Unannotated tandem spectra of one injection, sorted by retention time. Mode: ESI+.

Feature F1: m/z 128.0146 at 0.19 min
m/e | Abundance
128.0149 | 999
123.0113 | 47
119.0298 | 43
111.0046 | 60
110.0043 | 107
104.9986 | 90
86.9511 | 49
85.9567 | 85
83.0113 | 47

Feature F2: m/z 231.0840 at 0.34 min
m/e | Abundance
231.0835 | 999
229.1119 | 43
222.0392 | 85
214.1136 | 54
213.1311 | 52
201.0585 | 67
193.9762 | 61
184.0908 | 47
183.9673 | 43
178.0287 | 81
174.0598 | 67
173.0865 | 61
172.1113 | 81
172.0898 | 63
171.0304 | 159
166.0372 | 67
145.1345 | 65
142.0309 | 56
123.0889 | 52
115.0328 | 65
86.0549 | 47
84.9536 | 47

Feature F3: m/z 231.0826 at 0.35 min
m/e | Abundance
231.0841 | 999
220.0404 | 57
215.0997 | 36
214.1200 | 53
213.9099 | 38
212.0971 | 38
207.0694 | 55
204.9736 | 47
186.0829 | 52
186.0076 | 50
185.0027 | 45
172.0938 | 50
172.0807 | 36
166.0847 | 36
152.0734 | 43
148.9774 | 59
140.0673 | 40
130.0811 | 36
116.0630 | 64
113.9659 | 62
105.0220 | 35
100.0709 | 57

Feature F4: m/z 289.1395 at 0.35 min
m/e | Abundance
289.1397 | 999
287.1505 | 49
272.1440 | 61
271.1257 | 56
270.0542 | 78
253.1170 | 130
253.0884 | 47
242.0514 | 56
235.1125 | 128
231.0829 | 69
224.0983 | 49
217.0973 | 47
211.1040 | 87
182.0804 | 78
175.0846 | 74
166.1242 | 52
161.0549 | 50
152.0692 | 45
147.9685 | 61
147.0739 | 63
139.0473 | 45
119.0425 | 49

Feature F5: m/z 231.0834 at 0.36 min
m/e | Abundance
231.0829 | 999
215.0265 | 38
214.0830 | 36
213.9228 | 39
213.1438 | 31
212.1237 | 44
208.9394 | 46
203.0349 | 44
191.9426 | 34
189.0038 | 54
186.1351 | 48
184.0931 | 67
184.0368 | 51
184.0150 | 75
183.0249 | 41
175.1188 | 31
172.0922 | 39
168.0353 | 41
164.0378 | 38
160.8091 | 33
156.0985 | 49
86.0942 | 49

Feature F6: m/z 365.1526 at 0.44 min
m/e | Abundance
363.1166 | 999
363.0820 | 726
363.0103 | 432
354.1658 | 522
353.7628 | 659
342.9131 | 749
335.0774 | 432
323.1643 | 432
323.0445 | 613
306.0872 | 568
305.0533 | 545
297.9437 | 818
285.1142 | 454
282.9794 | 681
274.9866 | 568
251.0558 | 409
224.9858 | 568
133.0841 | 522
121.0284 | 568

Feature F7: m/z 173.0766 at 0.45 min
m/e | Abundance
173.0776 | 999
161.0494 | 73
140.9474 | 60
134.0714 | 97
131.9715 | 73
120.9764 | 90
97.9842 | 73
97.0245 | 60
89.0714 | 117

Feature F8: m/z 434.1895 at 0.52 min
m/e | Abundance
434.1930 | 999
416.1758 | 33
404.1023 | 27
398.2605 | 30
392.9930 | 28
392.1825 | 48
390.4682 | 32
357.0254 | 35
340.1436 | 28
336.9672 | 35
323.1554 | 40
303.0424 | 29
280.9454 | 30
266.0953 | 44
260.9464 | 37
257.2165 | 36
252.0823 | 27
198.1614 | 27
169.0954 | 46
155.1160 | 28
149.0634 | 52
103.1197 | 28

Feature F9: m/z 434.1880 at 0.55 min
m/e | Abundance
434.1873 | 999
426.3221 | 25
416.1777 | 52
415.1355 | 33
391.0351 | 27
375.1398 | 23
374.1536 | 27
347.9458 | 29
347.1837 | 20
323.1532 | 41
320.0664 | 37
317.0320 | 27
315.1042 | 20
314.9806 | 32
303.0674 | 21
290.9184 | 32
278.9788 | 20
272.1404 | 21
240.1701 | 20
220.1138 | 31
217.0756 | 21
169.0915 | 23

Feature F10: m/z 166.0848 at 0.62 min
m/e | Abundance
166.0840 | 717
156.9411 | 47
149.0573 | 161
121.0835 | 53
120.1044 | 76
120.0774 | 999
119.0275 | 45
102.9650 | 125
84.9517 | 51

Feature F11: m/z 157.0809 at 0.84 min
m/e | Abundance
157.0818 | 999
142.9819 | 62
142.0357 | 49
138.0598 | 80
133.9774 | 90
124.9986 | 132
111.0747 | 62
106.9882 | 44

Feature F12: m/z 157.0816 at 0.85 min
m/e | Abundance
157.0809 | 999
146.9577 | 74
140.1396 | 77
133.9762 | 86
128.9519 | 240
128.0300 | 83
128.0173 | 65
125.0034 | 62
106.9856 | 204

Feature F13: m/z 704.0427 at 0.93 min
m/e | Abundance
646.0226 | 45
645.0085 | 239
644.0109 | 999
602.0036 | 62
503.8488 | 56
485.8515 | 47
452.9027 | 47
408.9391 | 47
393.9673 | 70
365.0996 | 50
348.9962 | 62

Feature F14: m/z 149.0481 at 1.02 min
m/e | Abundance
146.0233 | 484
138.9993 | 787
132.0026 | 939
118.0726 | 999
105.0422 | 666

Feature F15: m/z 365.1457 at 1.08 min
m/e | Abundance
363.1351 | 589
357.2252 | 262
347.1870 | 475
337.8613 | 459
286.9171 | 442
243.1017 | 999
226.9910 | 311
224.9553 | 278
218.0722 | 475
204.0468 | 344

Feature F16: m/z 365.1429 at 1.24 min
m/e | Abundance
345.1730 | 999
321.9478 | 678
309.1263 | 856
306.9451 | 785
281.1339 | 713
267.0538 | 571
247.1119 | 963
245.0762 | 785

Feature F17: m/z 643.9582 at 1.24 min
m/e | Abundance
641.4944 | 999
640.9982 | 527
640.1581 | 381
628.9985 | 327
622.0052 | 345
602.0226 | 672
580.4099 | 363
559.9047 | 636
540.0119 | 291
536.7913 | 345
522.7594 | 327
522.0923 | 381
521.0632 | 636
485.8680 | 454
395.0552 | 309
303.0166 | 381
282.0741 | 527
224.0566 | 381

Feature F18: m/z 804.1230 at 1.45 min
m/e | Abundance
798.9218 | 54
792.0532 | 61
785.1890 | 58
705.9908 | 54
700.8696 | 51
684.5070 | 135
662.7903 | 51
658.7415 | 61
644.0172 | 61
626.8593 | 54
622.0428 | 51
594.9075 | 96
540.0055 | 51
539.7896 | 54
532.2367 | 80
493.5314 | 115
469.0948 | 51
460.7199 | 128
239.0892 | 64
184.1031 | 122
183.0970 | 999

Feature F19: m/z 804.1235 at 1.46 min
m/e | Abundance
765.9504 | 47
705.9746 | 41
700.6595 | 47
677.8040 | 53
644.0198 | 136
595.9702 | 45
590.7430 | 49
587.4437 | 41
555.9605 | 43
485.7945 | 43
450.8373 | 41
447.0500 | 45
424.0414 | 59
250.9372 | 57
184.1064 | 309
183.0982 | 999
174.9891 | 41

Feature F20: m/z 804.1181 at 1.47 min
m/e | Abundance
713.9610 | 41
644.0142 | 188
185.0989 | 44
184.0987 | 198
183.0971 | 999

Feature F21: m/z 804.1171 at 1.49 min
m/e | Abundance
644.0065 | 190
622.0338 | 66
461.7550 | 117
184.1012 | 130
183.0981 | 999

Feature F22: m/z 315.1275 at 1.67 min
m/e | Abundance
300.1463 | 104
292.9038 | 80
291.8975 | 57
279.0946 | 67
268.9931 | 87
248.0162 | 67
232.9362 | 63
220.9302 | 53
194.9933 | 53
150.0645 | 301
149.0565 | 999
105.0274 | 134

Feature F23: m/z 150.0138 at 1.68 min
m/e | Abundance
150.0133 | 999
146.0246 | 425
142.0701 | 134
132.0063 | 189
113.9423 | 204
105.0297 | 322

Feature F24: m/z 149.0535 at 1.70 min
m/e | Abundance
149.0564 | 999
124.9702 | 88
105.0314 | 96

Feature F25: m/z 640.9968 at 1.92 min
m/e | Abundance
641.0047 | 908
620.2670 | 581
603.1204 | 454
603.0366 | 636
602.6974 | 400
602.0311 | 999
564.7395 | 418
557.9880 | 400
548.9338 | 309
525.9268 | 418
524.8893 | 309
517.7743 | 327
480.8358 | 309
480.0125 | 291
470.0048 | 708
450.0201 | 381
392.0924 | 309
389.0630 | 400
377.0085 | 436
312.2003 | 345
127.0357 | 726

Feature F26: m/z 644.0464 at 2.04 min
m/e | Abundance
606.0662 | 216
602.0184 | 999
599.2868 | 283
585.0275 | 486
561.0953 | 229
550.1177 | 297
537.4614 | 391
502.1130 | 216
494.9126 | 324
474.2504 | 270
454.1662 | 378
421.1098 | 256
400.8348 | 256
327.0629 | 580
325.0981 | 311
324.8777 | 351
301.0672 | 351
288.9960 | 256
283.1057 | 270

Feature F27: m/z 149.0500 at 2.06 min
m/e | Abundance
131.9999 | 999
131.0479 | 605

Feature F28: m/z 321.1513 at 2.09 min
m/e | Abundance
321.1505 | 999
304.1424 | 59
303.1425 | 407
302.1099 | 56
301.1156 | 71
300.8574 | 49
285.0823 | 54
281.8349 | 66
273.0728 | 78
262.1341 | 69
261.0295 | 56
229.8225 | 39
224.0145 | 54
214.0865 | 69

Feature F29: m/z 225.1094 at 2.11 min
m/e | Abundance
225.1097 | 999
213.9431 | 102
209.0244 | 123
208.0904 | 72
207.0920 | 65
206.1021 | 72
205.0334 | 68
184.9655 | 116
182.0818 | 85
179.9924 | 89
158.9934 | 75
142.0026 | 75
123.1081 | 99
84.9542 | 75

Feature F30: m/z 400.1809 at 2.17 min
m/e | Abundance
393.1658 | 49
389.1069 | 52
384.1673 | 45
381.0131 | 92
376.9973 | 99
367.0111 | 52
343.1193 | 43
338.1041 | 110
304.0424 | 41
263.0177 | 52
262.1037 | 59
259.0433 | 43
250.0819 | 45
247.0592 | 49
240.1448 | 41
238.1293 | 999
220.1181 | 70
177.0288 | 54
133.9679 | 115
116.9573 | 57
115.9572 | 72

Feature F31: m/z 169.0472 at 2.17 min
m/e | Abundance
169.0494 | 999
167.0326 | 56
154.0281 | 63
151.0495 | 76
141.0522 | 544
130.0012 | 70
113.0569 | 103
111.0390 | 106
109.0243 | 256
98.0300 | 80
86.9489 | 76

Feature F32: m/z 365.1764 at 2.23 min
m/e | Abundance
365.1788 | 999
363.1797 | 144
363.1251 | 98
348.1653 | 140
347.1621 | 299
345.2105 | 80
343.0695 | 80
342.1620 | 167
339.2145 | 76
333.8941 | 87
329.1645 | 106
322.1419 | 87
318.9511 | 174
290.0714 | 87
277.0141 | 76
276.1227 | 98
271.0527 | 98
243.0940 | 95
217.0651 | 76
214.0513 | 80
204.0913 | 87
179.1170 | 72

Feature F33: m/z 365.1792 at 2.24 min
m/e | Abundance
365.1785 | 999
363.1703 | 57
349.2032 | 80
349.1697 | 101
348.1641 | 49
347.1697 | 356
288.1376 | 57
283.1368 | 63
283.0779 | 46
283.0498 | 69
236.0758 | 60
233.1167 | 69
197.0763 | 57
196.1353 | 55
181.0977 | 55
174.1232 | 72

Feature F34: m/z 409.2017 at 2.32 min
m/e | Abundance
409.2052 | 999
392.2365 | 50
392.1897 | 106
391.2004 | 196
371.2256 | 41
365.1531 | 92
348.1784 | 45
340.6528 | 67
325.1948 | 47
323.1974 | 161
299.1460 | 47
268.1255 | 47
244.1252 | 54
237.0155 | 39
229.1128 | 39
226.1079 | 56
215.1205 | 43
185.9810 | 50
180.0621 | 54
178.0929 | 63
174.9826 | 60
153.0461 | 39

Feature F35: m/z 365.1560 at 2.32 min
m/e | Abundance
363.2380 | 138
363.1640 | 999
363.1210 | 92
356.1812 | 178
347.1440 | 153
347.1055 | 138
344.1229 | 168
341.6685 | 204
329.1962 | 92
321.0755 | 158
311.1677 | 97
294.0056 | 183
293.0276 | 148
289.0786 | 112
258.1264 | 127
247.1690 | 127
234.0822 | 102
228.1707 | 87
194.0719 | 102
185.0418 | 132
133.9682 | 224

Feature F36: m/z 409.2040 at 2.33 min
m/e | Abundance
409.2029 | 999
407.1886 | 84
393.6608 | 105
393.0839 | 65
392.2003 | 105
391.1839 | 233
389.1967 | 76
381.8885 | 63
371.2179 | 118
365.8423 | 60
365.1422 | 81
346.0857 | 60
319.1033 | 68
251.1224 | 58
246.8958 | 60
229.1147 | 63
212.0783 | 92
200.1238 | 76
185.9993 | 115
169.0566 | 92
149.0222 | 71
129.1227 | 68

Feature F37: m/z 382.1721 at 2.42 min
m/e | Abundance
382.1727 | 157
364.7495 | 65
350.0251 | 55
337.0337 | 63
326.1025 | 113
315.0970 | 87
313.1436 | 55
285.0411 | 51
273.1632 | 72
263.0339 | 72
259.0024 | 60
230.0656 | 72
225.0468 | 48
221.1181 | 53
220.1175 | 999
218.0470 | 48
202.0580 | 82
186.0158 | 51
179.1030 | 63
164.0565 | 186
152.0537 | 138
82.9396 | 48

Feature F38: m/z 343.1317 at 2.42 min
m/e | Abundance
343.1311 | 999
341.2932 | 89
334.1453 | 115
331.8521 | 89
321.0969 | 89
296.7850 | 135
295.9691 | 73
293.9685 | 96
286.0710 | 86
280.0937 | 73
251.1048 | 73
243.1504 | 89
241.0430 | 73
222.1336 | 96
212.1298 | 92
204.9934 | 76
202.1101 | 115
199.1107 | 73
179.1027 | 99
163.0720 | 538
146.0600 | 73
105.0275 | 86

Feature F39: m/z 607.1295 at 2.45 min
m/e | Abundance
596.8395 | 120
593.8126 | 97
588.1559 | 87
586.1853 | 83
554.0783 | 113
543.7256 | 97
509.5399 | 87
498.4782 | 100
482.1473 | 93
480.1729 | 90
450.9937 | 97
450.0484 | 87
428.0085 | 80
338.1071 | 196
337.1066 | 999
333.2003 | 83
317.0752 | 100
313.1083 | 93
304.9976 | 93
293.0150 | 117
271.0309 | 87
267.1625 | 97

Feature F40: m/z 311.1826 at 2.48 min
m/e | Abundance
311.1828 | 999
309.0838 | 83
293.1744 | 259
289.1251 | 74
285.1111 | 68
281.0800 | 107
266.9960 | 98
255.0529 | 56
251.0346 | 62
249.1082 | 56
247.0921 | 65
246.9947 | 77
237.0168 | 125
230.0300 | 83
228.9913 | 92
176.0688 | 56
149.0565 | 74
147.0926 | 83
136.0694 | 62
125.0940 | 101
123.9588 | 77
97.9864 | 80

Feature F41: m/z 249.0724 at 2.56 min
m/e | Abundance
249.0739 | 999
223.0237 | 56
207.0678 | 63
183.9234 | 58
180.0632 | 51
174.0851 | 53
168.0650 | 46
151.0750 | 56

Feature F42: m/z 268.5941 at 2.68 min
m/e | Abundance
262.9948 | 88
258.1073 | 77
253.0432 | 65
251.1193 | 105
250.1144 | 125
249.1116 | 999
239.0723 | 97
232.0693 | 82
232.0304 | 91
221.1158 | 68
219.1060 | 99
218.0859 | 71
211.0739 | 91
206.0947 | 65
189.0976 | 105
183.0806 | 74
178.0862 | 91
163.1094 | 79
156.0131 | 91
151.0397 | 128
128.0532 | 74
122.9734 | 62

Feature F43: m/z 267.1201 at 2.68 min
m/e | Abundance
261.0571 | 49
251.1174 | 107
250.1174 | 225
249.1119 | 999
229.0053 | 73
222.1199 | 80
219.0992 | 109
214.1269 | 41
204.0801 | 109
202.0486 | 63
187.0906 | 56
187.0662 | 73
181.1650 | 41
178.9973 | 46
174.0932 | 53
173.0570 | 65
171.0762 | 41
168.0474 | 46
161.0629 | 56
133.0617 | 75
80.0180 | 63

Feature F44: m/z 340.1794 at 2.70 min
m/e | Abundance
340.1768 | 999
338.1104 | 845
338.0010 | 57
316.1589 | 77
312.9331 | 50
312.2237 | 62
298.9821 | 50
297.0659 | 52
295.2041 | 74
276.9461 | 59
249.1286 | 59
237.8735 | 55
205.0956 | 57
198.1104 | 50
195.9453 | 79
194.0815 | 67
191.1357 | 69
175.1059 | 57
163.0797 | 126
149.0290 | 72
149.0144 | 57
99.0494 | 82

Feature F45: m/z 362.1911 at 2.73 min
m/e | Abundance
362.1906 | 999
344.6946 | 54
344.3245 | 39
343.1395 | 39
334.0363 | 64
322.1891 | 38
315.1123 | 41
311.0521 | 51
302.0269 | 38
291.1637 | 59
284.2059 | 38
274.1148 | 49
254.0479 | 46
247.0754 | 46
221.0787 | 73
189.0485 | 39
181.0603 | 42
163.0994 | 39
163.0777 | 93
133.0809 | 38
133.0637 | 47
127.0384 | 62

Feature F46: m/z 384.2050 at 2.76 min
m/e | Abundance
384.2052 | 999
382.1943 | 20
381.7043 | 18
381.2041 | 27
371.0439 | 19
368.0976 | 22
325.1913 | 22
320.1172 | 26
311.1605 | 23
304.1885 | 25
299.0266 | 18
267.1284 | 18
263.1027 | 18
260.9230 | 19
246.0937 | 18
223.1360 | 19
201.1277 | 20
185.1080 | 18
173.1151 | 27
171.0857 | 19
169.0590 | 22
121.0625 | 18

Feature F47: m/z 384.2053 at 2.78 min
m/e | Abundance
384.2014 | 999
382.2043 | 95
361.0162 | 104
347.0969 | 104
343.2607 | 73
343.1173 | 76
340.0962 | 95
319.0837 | 85
313.0906 | 82
297.1292 | 73
267.0392 | 89
249.1459 | 73
232.1551 | 98
224.0240 | 73
218.0823 | 76
199.0566 | 70
190.8832 | 82
164.9702 | 101
163.0369 | 107
155.0892 | 104
154.0861 | 104
89.0543 | 73

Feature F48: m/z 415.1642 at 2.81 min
m/e | Abundance
415.1615 | 999
413.1996 | 364
388.0764 | 76
378.1134 | 68
357.1336 | 136
330.1034 | 79
302.1371 | 68
290.0797 | 71
283.0360 | 66
281.0898 | 68
268.1005 | 131
264.0839 | 94
263.0772 | 629
246.0705 | 134
245.0639 | 291
227.0565 | 223
208.9884 | 76
202.0451 | 68
176.1022 | 66
152.0652 | 87
120.0778 | 66
101.0595 | 107

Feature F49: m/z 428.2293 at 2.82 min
m/e | Abundance
428.2316 | 999
426.1898 | 23
426.1281 | 27
425.7199 | 45
409.1569 | 28
405.8739 | 31
367.1664 | 25
361.1953 | 25
348.1546 | 23
311.0923 | 24
263.0816 | 23
254.1941 | 25
234.0880 | 36
227.1231 | 26
199.1418 | 25
181.0833 | 24
180.1057 | 28
178.1090 | 29
177.1351 | 23
157.0992 | 23
133.0792 | 58
126.0847 | 33

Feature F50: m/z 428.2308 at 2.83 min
m/e | Abundance
428.2298 | 999
425.2285 | 55
411.3063 | 57
409.3093 | 87
407.0641 | 57
406.0748 | 62
369.0800 | 72
359.1259 | 57
343.9664 | 62
334.0927 | 65
310.9569 | 55
300.1325 | 62
288.1645 | 55
257.1277 | 57
239.1272 | 67
228.9316 | 62
218.1092 | 67
215.0897 | 92
180.1103 | 72
144.0744 | 92
129.0624 | 65
122.0567 | 52

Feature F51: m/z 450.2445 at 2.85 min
m/e | Abundance
450.2449 | 999
448.3590 | 27
447.7400 | 45
439.7618 | 25
409.0570 | 28
407.0456 | 28
403.2142 | 27
399.0060 | 35
380.1557 | 27
359.1191 | 23
351.1193 | 28
325.0828 | 28
284.1195 | 23
277.1406 | 23
235.1110 | 23
232.1394 | 23
188.1025 | 25
166.0844 | 57
147.0820 | 26
133.0800 | 57
117.0498 | 37
90.0561 | 24

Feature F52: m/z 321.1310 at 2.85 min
m/e | Abundance
321.1328 | 999
305.2103 | 54
303.0346 | 69
273.0977 | 40
270.0128 | 40
248.0174 | 61
243.0742 | 52
232.0733 | 71
231.0646 | 50
209.9186 | 42
209.0379 | 42
202.1143 | 75
196.8627 | 44
195.2233 | 44
194.9612 | 44
194.9415 | 44
182.0470 | 46
179.0521 | 71
175.0892 | 56
168.0993 | 46
129.0721 | 48
126.0252 | 61

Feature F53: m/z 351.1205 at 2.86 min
m/e | Abundance
351.1247 | 999
349.2017 | 140
349.0445 | 73
338.9971 | 82
329.9450 | 73
325.1146 | 86
322.9727 | 89
307.0426 | 113
296.0933 | 98
290.1790 | 79
277.1389 | 79
261.1255 | 76
260.2368 | 76
254.1409 | 89
239.1427 | 76
237.0657 | 92
192.0921 | 101
163.0882 | 64
142.0901 | 73
131.0731 | 82
120.9740 | 104
107.0450 | 64

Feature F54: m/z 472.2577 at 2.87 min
m/e | Abundance
472.2582 | 999
470.2545 | 54
469.7466 | 32
469.2466 | 57
462.4254 | 27
461.2670 | 34
450.3543 | 20
404.0578 | 22
392.0854 | 25
348.1386 | 25
335.1283 | 18
327.1999 | 23
305.1624 | 21
298.1237 | 18
265.1647 | 36
229.1558 | 48
195.0705 | 23
177.1116 | 42
166.0806 | 28
164.0986 | 25
155.1035 | 23
87.0427 | 23

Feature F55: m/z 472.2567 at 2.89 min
m/e | Abundance
472.2600 | 999
470.1643 | 59
461.2746 | 91
383.0919 | 46
347.1860 | 55
340.1585 | 44
302.9404 | 47
277.1652 | 50
263.1275 | 46
237.1634 | 44
233.0827 | 46
229.1382 | 49
223.1617 | 54
223.0687 | 78
188.0953 | 44
177.1119 | 148
159.1090 | 44
158.9839 | 49
151.0928 | 52
149.0571 | 54
144.0779 | 52
133.0824 | 143

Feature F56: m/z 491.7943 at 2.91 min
m/e | Abundance
490.0967 | 444
454.1657 | 444
447.4655 | 555
412.3266 | 999
412.1909 | 444
404.2452 | 629
375.1046 | 666
365.1428 | 500
363.0570 | 518
355.2478 | 537
345.1453 | 481
336.0334 | 592
335.8415 | 870
280.0311 | 629
279.1517 | 481
263.1257 | 444
241.0938 | 537
238.1671 | 425
177.1090 | 463
177.0253 | 943
133.0823 | 481
133.0605 | 481

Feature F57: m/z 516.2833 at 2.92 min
m/e | Abundance
516.2842 | 999
513.7757 | 46
513.2694 | 100
506.3076 | 41
505.7963 | 63
505.2979 | 43
487.5888 | 69
487.5540 | 46
483.2661 | 47
473.2287 | 40
443.9594 | 35
443.2953 | 35
437.1824 | 35
373.1092 | 34
345.0577 | 44
328.0746 | 35
309.2005 | 42
287.1446 | 34
287.0553 | 32
276.1631 | 47
188.1054 | 61
89.0566 | 51

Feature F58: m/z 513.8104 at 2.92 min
m/e | Abundance
511.3119 | 136
505.2895 | 106
502.8575 | 92
502.1859 | 92
496.2926 | 103
495.2994 | 95
494.2960 | 500
396.0203 | 86
382.0659 | 103
331.7046 | 86
301.1454 | 86
283.0210 | 115
268.1166 | 83
234.1212 | 95
234.0805 | 136
233.0785 | 999
210.1159 | 86
199.1014 | 83
166.0838 | 83
160.9902 | 139
144.0780 | 86
89.0561 | 89

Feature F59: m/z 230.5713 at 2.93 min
m/e | Abundance
225.0639 | 106
215.0219 | 417
208.0569 | 43
207.0504 | 155
202.0050 | 67
197.0110 | 311
181.0356 | 160
178.9999 | 344
163.0246 | 150
160.9904 | 168
150.0598 | 138
149.0565 | 240
145.0135 | 57
106.0318 | 70
105.0295 | 999

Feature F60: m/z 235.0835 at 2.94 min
m/e | Abundance
235.0838 | 987
233.0771 | 999
212.9700 | 58

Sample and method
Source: Homo sapiens
Mass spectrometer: maXis
Sample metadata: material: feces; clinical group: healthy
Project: DrugMetabolism
Repository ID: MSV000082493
